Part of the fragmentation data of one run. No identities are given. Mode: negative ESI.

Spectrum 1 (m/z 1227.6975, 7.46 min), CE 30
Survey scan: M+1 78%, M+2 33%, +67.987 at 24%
112.9855 100
241.1271 10
284.9001 8
348.2080 8
539.5603 9
654.4190 8
730.1428 9

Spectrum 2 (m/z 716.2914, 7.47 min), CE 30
56.0509 8
78.9587 15
90.9336 100
115.9330 11
120.0638 11
146.9232 54
192.9292 14
351.8111 10
706.0040 12

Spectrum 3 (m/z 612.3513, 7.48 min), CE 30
88.0038 4
88.9879 12
89.0243 29
152.9956 12
196.0385 7
239.1552 4
268.0597 5
283.2640 100
368.1472 3
424.3800 3
480.3104 27
508.3416 3
522.3174 11
612.3482 21

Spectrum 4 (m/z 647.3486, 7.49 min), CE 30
58.0097 7
78.9590 100
96.9697 17
124.0073 72
255.2823 10
277.8026 11
355.3596 9
357.0899 97
397.0094 10
452.1322 9
640.9940 10
641.6872 9
647.3484 20

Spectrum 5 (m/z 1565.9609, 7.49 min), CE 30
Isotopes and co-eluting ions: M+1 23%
54.9369 60
58.2898 54
65.4478 64
93.7779 71
99.1687 66
153.1399 68
414.8528 82
629.5470 100
954.1823 85

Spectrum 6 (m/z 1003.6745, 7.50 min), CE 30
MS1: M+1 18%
188.7993 5
221.2503 6
247.2389 5
283.2646 100
480.3070 24
692.4687 5
782.8637 5
922.3792 6

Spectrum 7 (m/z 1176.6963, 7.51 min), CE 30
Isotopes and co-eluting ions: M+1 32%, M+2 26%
61.9880 100
129.9761 55
180.0851 14
283.2636 30
496.8235 15
508.3366 20
543.7541 14

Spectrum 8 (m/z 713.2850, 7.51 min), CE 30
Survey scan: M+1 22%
51.0536 16
77.9307 20
78.9591 38
145.9427 27
166.0639 19
265.9887 28
314.0103 49
314.3703 21
342.0043 85
608.2675 38
653.2601 100

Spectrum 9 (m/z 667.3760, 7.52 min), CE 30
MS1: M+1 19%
58.9224 7
58.9512 7
78.9590 100
137.0671 8
163.8516 9
267.1169 8
282.1335 8
357.0891 88
417.9288 9
462.0521 9
480.3269 10
594.7967 9
647.2202 10
667.3751 13

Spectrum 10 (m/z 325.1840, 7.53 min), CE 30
84.9970 2
112.0396 2
147.9044 2
183.0125 4
248.0962 2
275.8548 2
325.1841 100

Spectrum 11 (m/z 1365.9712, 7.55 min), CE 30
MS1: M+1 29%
99.8864 79
229.7710 84
367.9997 81
719.2835 99
1150.5997 100

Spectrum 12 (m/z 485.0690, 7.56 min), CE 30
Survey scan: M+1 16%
96.9923 7
214.7614 7
220.9910 6
230.9772 8
240.9969 7
248.9886 24
259.0096 7
288.2928 100
307.0107 12
327.0173 10
367.0258 10
387.0336 27

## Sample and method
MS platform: Thermo Q Exactive Orbitrap
Study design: Heart lipidomics of wild type and CHCHD10 S55L heterozygous knock-in mice fed a control or high fat diet from in utero until 75 days. The study tests how high fat diet alters the heart lipid profile in mutant versus wild type mice.
Method: negative mode
Run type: pooled QC
This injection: treatment: High Fat Diet; genotype: WT; material: Heart
Dataset: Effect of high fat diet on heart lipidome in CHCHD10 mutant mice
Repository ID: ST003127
